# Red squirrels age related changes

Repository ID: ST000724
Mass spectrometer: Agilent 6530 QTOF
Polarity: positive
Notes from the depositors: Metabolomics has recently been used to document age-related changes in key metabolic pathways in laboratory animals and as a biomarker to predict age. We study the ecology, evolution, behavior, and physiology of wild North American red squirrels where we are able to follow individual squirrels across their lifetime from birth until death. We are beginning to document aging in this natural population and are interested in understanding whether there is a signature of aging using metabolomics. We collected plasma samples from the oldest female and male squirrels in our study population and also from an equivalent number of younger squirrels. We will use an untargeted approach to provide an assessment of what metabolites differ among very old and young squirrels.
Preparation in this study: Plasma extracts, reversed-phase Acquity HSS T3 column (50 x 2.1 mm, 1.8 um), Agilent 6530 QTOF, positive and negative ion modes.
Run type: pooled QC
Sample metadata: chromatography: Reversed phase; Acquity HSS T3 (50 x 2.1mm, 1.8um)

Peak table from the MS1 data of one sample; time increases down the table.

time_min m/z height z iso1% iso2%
8.66 483.122 3.3e3 1 30 59
8.66 741.244 3.1e3 2 82 -
8.66 447.076 3.0e3 1 36 -
8.66 885.335 2.5e3 2 97 -
8.67 299.165 7.6e3 1 22 -
8.67 347.152 4.2e3 1 30 -
8.67 221.132 2.9e3 - - -
8.68 213.566 3.7e3 - - -
8.68 212.087 5.5e3 - - -
8.68 203.079 5.4e3 - - -
8.73 225.110 3.8e3 1 16 -
8.73 213.109 3.8e3 - - -
8.73 211.096 2.7e3 - - -
8.74 181.084 3.1e3 - - -
8.74 247.155 3.0e3 - - -
8.75 228.064 7.2e3 - - -
8.77 206.082 7.2e3 - - -
8.77 131.049 7.0e3 1 13 -
8.78 223.095 3.2e3 - - -
8.82 313.108 3.8e3 1 23 -
8.82 335.091 3.1e3 - - -
8.86 415.254 4.9e3 1 26 -
8.87 437.236 1.5e4 1 22 5
8.87 432.281 6.3e3 1 26 -
8.90 238.107 2.5e3 - - -
8.91 241.105 3.5e3 - - -
8.91 238.110 2.8e3 - - -
8.94 184.997 2.7e3 - - -
9.01 828.081 2.6e3 3 79 -
9.02 142.966 4.1e3 - - -
9.06 183.099 6.5e3 - - -
9.06 125.096 4.6e3 - - -
9.06 388.233 2.5e3 1 27 -
9.07 143.106 5.3e3 1 18 -
9.08 371.147 1.2e4 1 26 -
9.08 285.148 1.1e4 1 19 -
9.08 366.192 9.0e3 1 18 -
9.08 241.156 5.1e3 1 22 -
9.08 235.088 4.0e3 2 28 -
9.08 719.304 2.8e3 1 50 -
